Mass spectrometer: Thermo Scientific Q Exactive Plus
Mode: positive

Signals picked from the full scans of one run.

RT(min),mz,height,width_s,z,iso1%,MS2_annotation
0.81,161.092,4.1e7,3,-,-,C6H13N2O3+
0.81,161.128,3.1e7,3,1,7,C7H17N2O2+
0.81,422.105,1.4e7,3,-,-,
0.81,249.108,1.1e7,3,-,-,
0.81,162.076,1.1e7,3,-,-,
0.81,171.076,8.7e6,2,-,-,
0.81,205.081,7.3e6,4,-,-,
0.81,144.065,5.9e6,3,-,-,
0.81,406.131,4.7e6,3,-,-,
0.82,116.070,5.6e8,3,1,5,
0.82,131.118,1.1e8,2,1,6,
0.82,173.092,4.6e7,4,1,7,C7H13N2O3+
0.82,204.086,4.6e7,4,1,8,C8H14NO5+
0.82,114.091,3.8e7,3,1,5,
0.82,222.097,2.8e7,3,1,10,
0.82,260.053,2.6e7,3,-,-,
0.82,287.123,1.7e7,2,-,-,
0.82,384.149,1.6e7,3,-,-,
0.82,186.076,1.5e7,3,-,-,
0.82,176.091,1.2e7,3,-,-,
0.82,277.102,1.1e7,2,-,-,
0.82,190.107,9.4e6,3,-,-,
0.82,244.079,7.5e6,4,-,-,
0.82,369.149,6.9e6,4,-,-,
0.82,219.097,6.4e6,3,-,-,
0.82,201.086,5.7e6,3,-,-,
0.82,97.028,4.4e6,5,-,-,
0.83,101.059,6.7e7,3,-,-,
0.83,100.075,4.2e7,3,-,-,
0.83,138.055,3.8e7,3,1,8,
0.83,112.050,1.4e7,3,-,-,
0.83,244.092,1.1e7,3,-,-,
0.83,144.102,8.1e6,4,-,-,
0.83,155.081,5.8e6,3,-,-,
0.84,118.086,7.4e8,3,1,5,
0.84,159.149,4.1e8,2,1,8,C3:0 Cadaverine; C8H18N2O [M+H]+
0.84,182.081,2.4e8,2,1,9,C9H12NO3+
0.84,150.058,1.8e8,2,1,6,Methionine; C5H11NO2S [M+H]+
0.84,137.045,1.4e8,2,1,5,
0.84,160.133,1.3e8,2,1,8,C8H18NO2+
0.84,146.137,9.4e7,2,1,2,
0.84,229.154,8.4e7,3,1,10,
0.84,128.107,7.4e7,2,1,7,
0.84,86.096,6.8e7,2,-,-,C5H12N+
0.84,130.086,5.4e7,3,1,6,
0.84,133.031,5.3e7,2,1,6,
0.84,187.107,5.1e7,3,1,7,C8H15N2O3+
0.84,136.075,4.3e7,2,1,7,C8H10NO+
0.84,165.054,4.3e7,2,1,10,
0.84,217.118,3.2e7,3,1,12,C9H17N2O4+
0.84,284.098,2.7e7,3,1,12,
0.84,231.097,2.4e7,3,1,9,
0.84,175.107,2.3e7,3,1,8,
0.84,233.149,2.1e7,3,1,10,
0.84,203.102,2.1e7,3,1,7,
0.84,230.186,2.0e7,2,1,11,
0.84,227.102,1.8e7,2,-,-,
0.84,153.040,1.6e7,3,-,-,
0.84,245.113,1.6e7,3,1,8,
0.84,141.066,1.6e7,3,-,-,
0.84,213.123,1.6e7,3,-,-,
0.84,174.076,1.6e7,3,1,7,C7H12NO4+
0.84,123.044,1.5e7,2,-,-,
0.84,245.149,1.4e7,3,-,-,
0.84,203.139,1.3e7,3,-,-,
0.84,142.122,1.3e7,2,-,-,
0.84,508.212,1.2e7,2,-,-,
0.84,189.123,1.1e7,5,1,9,
0.84,104.053,1.1e7,2,-,-,
0.84,351.175,1.1e7,3,1,11,
0.84,409.181,1.0e7,2,-,-,
0.84,230.113,9.5e6,3,-,-,
0.84,268.103,7.8e6,3,-,-,
0.84,166.072,7.5e6,3,-,-,
0.84,244.129,7.5e6,3,-,-,
0.84,119.049,7.2e6,2,-,-,
0.84,286.139,6.9e6,3,-,-,
0.84,147.044,6.5e6,2,-,-,
0.84,255.631,6.4e6,3,-,-,
0.84,145.139,6.4e6,2,-,-,
0.84,379.170,6.3e6,2,-,-,
0.84,175.144,6.1e6,2,-,-,
0.84,261.144,6.0e6,3,-,-,
0.84,337.160,5.9e6,5,-,-,
0.84,212.139,5.8e6,2,-,-,
0.84,277.175,5.8e6,2,-,-,
0.84,123.055,5.6e6,3,-,-,
0.84,121.064,5.6e6,3,-,-,
0.84,381.186,5.4e6,3,-,-,
0.84,91.054,5.2e6,4,-,-,
0.84,162.058,4.4e6,3,-,-,
0.85,219.134,2.8e7,3,1,12,
0.85,113.034,1.9e7,3,-,-,
0.85,124.039,1.8e7,8,1,7,
0.85,247.128,1.7e7,3,-,-,
0.85,215.139,1.6e7,4,-,-,C10H19N2O3+
0.85,241.154,9.9e6,3,1,15,
0.85,434.188,8.7e6,3,1,20,
0.85,269.088,7.7e6,3,-,-,
0.85,233.113,7.5e6,3,-,-,
